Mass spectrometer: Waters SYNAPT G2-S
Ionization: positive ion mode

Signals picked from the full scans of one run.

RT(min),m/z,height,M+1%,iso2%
4.94,357.842,3.4e2,-,-
4.94,101.965,1.9e2,-,-
4.94,225.111,1.7e2,-,-
4.99,165.090,1.6e3,-,-
4.99,208.944,9.8e2,-,-
4.99,214.917,5.4e2,-,-
4.99,184.885,5.3e2,-,-
4.99,116.976,4.5e2,-,-
4.99,168.102,3.2e2,-,-
4.99,413.145,2.9e2,-,-
4.99,140.963,1.9e2,-,-
5.07,209.117,1.7e3,-,-
5.07,305.186,1.6e3,-,-
5.07,218.928,1.3e3,-,-
5.07,158.962,1.2e3,-,-
5.07,289.102,1.1e3,-,-
5.07,345.180,5.8e2,-,-
5.07,174.128,3.1e2,-,-
5.07,191.932,2.6e2,-,-
5.07,170.997,2.3e2,-,-
5.13,141.959,1.4e3,-,-
5.13,130.967,1.1e3,-,-
5.13,297.168,9.2e2,-,-
5.13,263.128,5.5e2,-,-
5.13,286.920,4.0e2,-,-
5.13,288.920,3.9e2,-,-
5.13,465.172,2.4e2,-,-
5.13,130.008,1.9e2,-,-
5.21,151.923,1.4e3,-,-
5.21,409.183,1.0e3,-,-
5.21,167.918,8.9e2,-,-
5.21,177.055,6.7e2,-,-
5.21,153.019,6.0e2,-,-
5.21,197.908,4.6e2,-,-
5.21,137.097,3.7e2,-,-
5.21,102.014,2.8e2,-,-
5.21,270.911,2.4e2,-,-
5.21,345.173,2.1e2,-,-
5.21,273.094,1.7e2,-,-
5.21,139.963,1.5e2,-,-
5.26,461.106,1.8e3,-,-
5.26,125.987,1.6e3,-,-
5.26,112.956,1.1e3,-,-
5.26,195.066,9.6e2,-,-
5.26,223.907,9.4e2,-,-
5.26,191.941,7.2e2,-,-
5.26,467.188,6.6e2,-,-
5.26,145.930,5.7e2,-,-
5.26,219.930,2.7e2,-,-
5.32,233.078,1.5e3,-,-
5.32,271.206,1.1e3,-,-
5.32,250.900,6.9e2,-,-
5.32,222.961,3.0e2,-,-
5.40,297.166,1.1e3,-,-
5.40,235.169,9.4e2,-,-
5.40,217.158,9.0e2,-,-
5.40,209.928,7.9e2,-,-
5.40,237.935,6.3e2,-,-
5.40,181.933,5.9e2,-,-
5.40,149.024,4.7e2,-,-
5.40,197.914,3.5e2,-,-
5.40,288.923,2.7e2,-,-
5.40,191.070,2.4e2,-,-
5.40,287.917,2.3e2,-,-
5.46,268.910,1.9e3,22,15
5.46,236.939,1.3e3,-,-
5.46,239.059,7.5e2,-,-
5.46,307.860,5.4e2,-,-
5.46,282.222,4.9e2,-,-
5.46,149.061,4.5e2,-,-
5.46,101.941,4.4e2,-,-
5.46,214.920,3.3e2,-,-
5.46,332.095,2.4e2,-,-
5.53,407.130,1.8e3,-,-
5.53,175.075,1.2e3,-,-
5.53,245.894,9.8e2,-,-
5.53,196.912,6.6e2,-,-
5.53,124.956,4.9e2,-,-
5.53,193.917,4.2e2,-,-
5.53,199.181,3.8e2,-,-
5.53,109.066,3.0e2,-,-
5.53,207.113,2.7e2,-,-
5.53,251.901,2.3e2,-,-
5.59,133.065,1.5e3,-,-
5.59,203.107,9.9e2,-,-
5.59,107.050,4.0e2,-,-
5.59,317.119,3.4e2,-,-
5.67,223.094,1.6e3,-,-
5.67,245.077,9.8e2,-,-
5.67,156.042,6.1e2,-,-
5.67,455.182,4.7e2,-,-
5.67,289.125,2.4e2,-,-
5.73,425.142,1.1e3,-,-
5.73,399.162,6.4e2,-,-
5.79,143.960,3.7e2,-,-
5.86,231.102,1.5e3,-,-
5.92,149.060,1.2e3,-,-
5.92,486.232,1.2e3,-,-
5.92,391.135,8.3e2,-,-
6.00,180.102,1.9e3,-,-
6.00,341.120,1.4e3,-,-
6.00,155.086,1.3e3,-,-
6.00,141.070,1.3e3,-,-
6.00,169.102,1.2e3,-,-
6.00,183.117,1.1e3,-,-
6.00,449.142,1.0e3,-,-
6.00,205.086,7.3e2,-,-
6.00,461.139,4.5e2,-,-
6.06,295.151,1.6e3,-,-
6.06,435.162,1.6e3,-,-
6.06,263.128,1.5e3,-,-
6.06,187.112,1.4e3,-,-
6.06,450.177,1.4e3,-,-
6.06,219.138,1.4e3,-,-
6.06,467.189,1.3e3,-,-
6.14,427.156,1.4e3,-,-
6.20,179.070,1.8e3,-,-
6.20,377.195,1.6e3,-,-
6.20,128.062,1.5e3,-,-
6.20,129.070,1.4e3,-,-
6.20,385.146,1.4e3,-,-
6.20,165.070,1.0e3,-,-
6.20,121.065,8.9e2,-,-
6.20,173.097,8.7e2,-,-
6.20,499.214,8.4e2,-,-
6.26,267.174,1.5e3,-,-
6.26,187.148,1.4e3,-,-
6.26,233.154,1.4e3,-,-
6.26,107.086,1.3e3,-,-
6.26,215.106,9.1e2,-,-
6.26,410.269,7.3e2,-,-
6.34,297.167,1.9e3,-,-
6.34,261.148,1.8e3,-,-
6.34,149.133,1.6e3,-,-
6.34,454.180,1.6e3,-,-
6.34,479.186,1.5e3,-,-
6.34,157.102,1.4e3,-,-
6.34,429.171,1.2e3,-,-
6.34,321.167,1.1e3,-,-
6.34,167.107,9.5e2,-,-
6.34,233.079,8.3e2,-,-
6.34,297.184,8.0e2,-,-
6.34,307.152,6.6e2,-,-
6.40,172.976,1.9e3,-,-
6.40,194.117,1.6e3,-,-
6.40,273.221,1.6e3,-,-
6.40,279.158,1.4e3,-,-
6.40,185.133,1.4e3,-,-
6.40,171.117,1.3e3,-,-
6.40,130.050,1.2e3,-,-
6.40,323.183,1.2e3,-,-
6.40,143.086,1.1e3,-,-
6.40,118.066,1.1e3,-,-
6.40,161.060,1.0e3,-,-
6.40,427.194,8.6e2,-,-
6.40,395.240,7.9e2,-,-
6.40,379.174,6.4e2,-,-
6.48,415.192,1.9e3,-,-
6.48,221.117,1.1e3,-,-
6.48,305.186,1.0e3,-,-
6.48,393.224,1.0e3,-,-
6.54,533.234,1.9e3,-,-
6.54,135.081,1.8e3,-,-
6.54,595.347,1.6e3,-,-
6.54,247.169,1.2e3,-,-
6.54,163.112,1.1e3,-,-
6.54,273.185,1.1e3,-,-
6.54,481.202,9.4e2,-,-
6.54,249.148,9.2e2,-,-
6.54,317.212,7.9e2,-,-
6.54,229.158,7.6e2,-,-
6.54,339.180,7.2e2,-,-
6.62,277.217,1.8e3,-,-
6.62,363.180,1.3e3,-,-
6.62,177.164,1.3e3,-,-
6.62,239.164,1.2e3,-,-
6.62,344.243,9.8e2,-,-
6.62,391.208,9.1e2,-,-
6.68,591.274,1.9e3,-,-
6.68,483.218,1.8e3,-,-
6.68,203.143,1.2e3,-,-
6.68,109.102,1.1e3,-,-
6.68,249.184,8.6e2,-,-
6.68,218.928,4.8e2,-,-
6.74,193.122,1.3e3,-,-
6.74,221.154,1.3e3,-,-
6.74,263.163,1.1e3,-,-
6.82,353.247,1.8e3,-,-
6.82,371.258,1.4e3,-,-
6.82,440.197,1.3e3,-,-
6.82,467.191,1.2e3,-,-
6.82,175.112,1.1e3,-,-
6.82,217.159,1.1e3,-,-
6.82,181.072,6.6e2,-,-
6.88,173.133,1.5e3,-,-
6.88,281.227,1.5e3,-,-
6.88,319.189,9.4e2,-,-
6.88,353.194,8.4e2,-,-
6.88,243.211,7.7e2,-,-
6.88,199.180,5.0e2,-,-
6.96,179.144,1.8e3,-,-
6.96,217.122,1.6e3,-,-
6.96,463.194,1.5e3,-,-
6.96,207.175,1.2e3,-,-
6.96,201.164,1.2e3,-,-
6.96,175.148,1.2e3,-,-
6.96,309.167,1.2e3,-,-
6.96,481.207,9.3e2,-,-
6.96,365.194,8.7e2,-,-
6.96,144.992,8.6e2,-,-
6.96,521.273,6.2e2,-,-
6.96,375.215,4.7e2,-,-
7.02,377.231,1.0e3,-,-
7.02,537.264,6.4e2,-,-
7.10,215.180,1.5e3,-,-
7.10,563.282,1.2e3,-,-
7.10,233.154,9.4e2,-,-
7.10,213.164,8.4e2,-,-
7.10,233.116,6.7e2,-,-
7.10,467.222,6.5e2,-,-
7.10,153.069,5.6e2,-,-
7.15,511.252,1.5e3,-,-
7.15,401.215,1.4e3,-,-
7.15,523.289,5.3e2,-,-
7.15,201.956,3.7e2,-,-
7.21,163.149,1.4e3,-,-
7.21,229.196,6.4e2,-,-
7.21,303.232,5.2e2,-,-
7.21,158.961,4.9e2,-,-
7.29,301.076,1.3e3,-,-
7.29,443.224,1.3e3,-,-
7.29,279.232,1.1e3,-,-
7.29,308.206,6.3e2,-,-
7.29,280.096,3.4e2,-,-
7.29,469.280,3.2e2,-,-
7.35,236.169,3.5e2,-,-
7.35,361.145,3.3e2,-,-
7.43,469.239,1.3e3,-,-
7.43,495.255,7.5e2,-,-
7.43,371.164,6.9e2,-,-
7.43,289.179,6.3e2,-,-
7.43,125.108,4.6e2,-,-
7.49,184.886,7.9e2,-,-
7.49,291.156,6.3e2,-,-
7.57,220.112,4.8e2,-,-
7.57,207.100,3.8e2,-,-
7.57,288.921,2.1e2,-,-
7.62,449.251,1.5e3,14,-
7.62,537.303,1.1e3,-,-
7.62,277.179,4.5e2,-,-
7.62,414.272,3.7e2,-,-
7.62,138.972,2.6e2,-,-
7.62,505.274,2.4e2,-,-
7.68,493.272,8.1e2,-,-
7.68,464.281,2.9e2,-,-
7.68,345.170,2.2e2,-,-
7.68,156.891,2.1e2,-,-
7.76,345.203,6.0e2,-,-
7.76,289.124,3.7e2,-,-
7.76,231.136,3.2e2,-,-
7.76,215.088,2.2e2,-,-
7.82,367.208,1.5e3,-,-
7.82,293.172,3.7e2,-,-
7.82,105.954,3.2e2,-,-
7.82,150.103,2.9e2,-,-
7.82,272.294,2.7e2,-,-
7.89,116.962,3.4e2,-,-
7.89,100.014,2.7e2,-,-
7.89,257.138,2.2e2,-,-
7.89,140.961,2.2e2,-,-
7.95,215.890,5.6e2,-,-
7.95,509.255,1.3e2,-,-
8.03,195.913,4.9e2,-,-
8.03,116.972,4.8e2,-,-
8.03,273.093,4.6e2,-,-
8.03,137.964,4.2e2,-,-
8.03,245.880,3.7e2,-,-
8.03,337.199,2.1e2,-,-
8.03,109.102,2.0e2,-,-
8.09,239.161,1.6e3,-,-
8.09,239.089,5.1e2,-,-
8.09,174.089,3.4e2,-,-
8.09,377.179,3.3e2,-,-
8.09,167.986,3.0e2,-,-
8.09,311.127,2.8e2,-,-
8.14,307.187,1.8e3,-,-
8.14,133.975,4.6e2,-,-
8.14,119.089,3.1e2,-,-
8.14,245.099,2.8e2,-,-
8.22,143.960,7.7e2,-,-
8.22,335.220,7.3e2,-,-
8.22,101.965,4.7e2,-,-
8.22,138.981,3.4e2,-,-
8.22,233.081,3.2e2,-,-
8.22,201.074,3.1e2,-,-
8.22,247.167,2.6e2,-,-
8.22,217.886,2.5e2,-,-
8.22,317.209,1.7e2,-,-
8.28,138.103,1.8e2,-,-
8.28,133.930,1.8e2,-,-
8.36,243.885,1.1e3,-,-
8.36,282.221,7.9e2,-,-
8.36,361.147,4.3e2,-,-
8.36,119.957,3.7e2,-,-
8.36,125.972,3.1e2,-,-
8.36,134.072,2.4e2,-,-
8.42,385.177,1.2e3,-,-
8.42,184.889,9.0e2,-,-
8.42,125.083,5.9e2,-,-
8.42,401.150,4.0e2,-,-
8.42,182.963,4.0e2,-,-
8.42,226.159,3.3e2,-,-
8.42,144.983,3.1e2,-,-
8.49,133.064,1.5e3,-,-
8.49,117.960,1.5e3,-,-
8.49,429.241,4.7e2,-,-
8.49,145.955,4.2e2,-,-
8.49,235.206,4.2e2,-,-
8.49,230.249,3.0e2,-,-
8.55,143.982,6.2e2,-,-
8.55,185.115,4.2e2,-,-
8.61,261.132,1.3e3,-,-
8.69,165.991,9.6e2,-,-
8.69,100.511,8.8e2,-,-
8.75,313.236,1.6e3,-,-
8.97,569.312,1.6e3,-,-
8.97,596.331,1.2e3,-,-
8.97,126.960,1.0e3,-,-
9.17,622.397,1.8e3,-,-
9.17,282.279,1.6e3,-,-
9.17,140.069,5.9e2,-,-
9.23,368.425,1.9e3,-,-
9.23,243.884,8.8e2,-,-
9.23,118.065,5.4e2,-,-
9.31,313.235,7.0e2,-,-
9.31,138.055,6.9e2,-,-
9.37,619.434,1.6e3,-,-
9.37,575.411,1.5e3,-,-
9.37,305.245,1.4e3,-,-
9.37,503.335,8.9e2,-,-
9.37,526.431,7.3e2,-,-
9.37,395.239,7.2e2,-,-
9.37,547.360,6.4e2,-,-
9.37,336.128,4.4e2,-,-
9.37,181.073,3.9e2,-,-
9.37,335.221,2.8e2,-,-
9.45,125.082,1.8e3,-,-
9.45,327.101,1.7e3,-,-
9.45,360.243,1.2e3,-,-
9.45,622.472,1.0e3,-,-
9.45,229.068,6.2e2,-,-
9.45,621.271,5.2e2,-,-
9.45,535.321,5.0e2,-,-
9.45,242.847,4.5e2,-,-
9.45,402.356,4.3e2,-,-
9.45,331.204,4.3e2,-,-
9.45,346.788,3.1e2,-,-
9.51,114.067,1.2e3,-,-
9.51,284.814,9.1e2,-,-
9.51,236.167,9.0e2,-,-
9.51,343.131,8.6e2,-,-
9.51,664.520,8.5e2,-,-
9.51,319.260,7.6e2,-,-
9.51,343.223,7.3e2,-,-
9.51,343.075,6.3e2,-,-
9.51,405.259,4.6e2,-,-
9.51,193.131,3.5e2,-,-
9.51,153.067,3.1e2,-,-
9.57,301.075,1.8e3,-,-
9.57,389.206,1.6e3,-,-
9.57,405.173,1.2e3,-,-
9.57,220.112,8.9e2,-,-
9.57,258.822,5.3e2,-,-
9.57,359.104,4.6e2,-,-
9.57,577.246,3.3e2,-,-
9.57,681.272,2.7e2,-,-
9.57,308.208,2.7e2,-,-
9.64,200.863,1.9e3,16,-
9.64,427.244,1.3e3,-,-
9.64,339.249,1.3e3,-,-
9.64,261.109,1.1e3,-,-
9.64,443.220,9.9e2,-,-
9.64,185.115,9.5e2,-,-
9.64,160.097,4.5e2,-,-
9.64,533.220,4.2e2,-,-
9.64,153.114,3.0e2,-,-
9.64,327.381,2.9e2,-,-
9.70,199.181,1.4e3,23,-
9.70,415.282,1.4e3,-,-
9.70,413.288,1.2e3,-,-
9.70,166.085,1.0e3,-,-
9.70,268.850,1.0e3,-,-
9.70,329.227,9.1e2,-,-
9.70,284.822,8.1e2,-,-
9.70,336.838,7.5e2,-,-
9.70,316.762,7.4e2,-,-
9.70,398.241,6.4e2,-,-
9.70,471.327,6.0e2,-,-
9.70,449.198,5.8e2,-,-
9.70,366.139,5.8e2,-,-
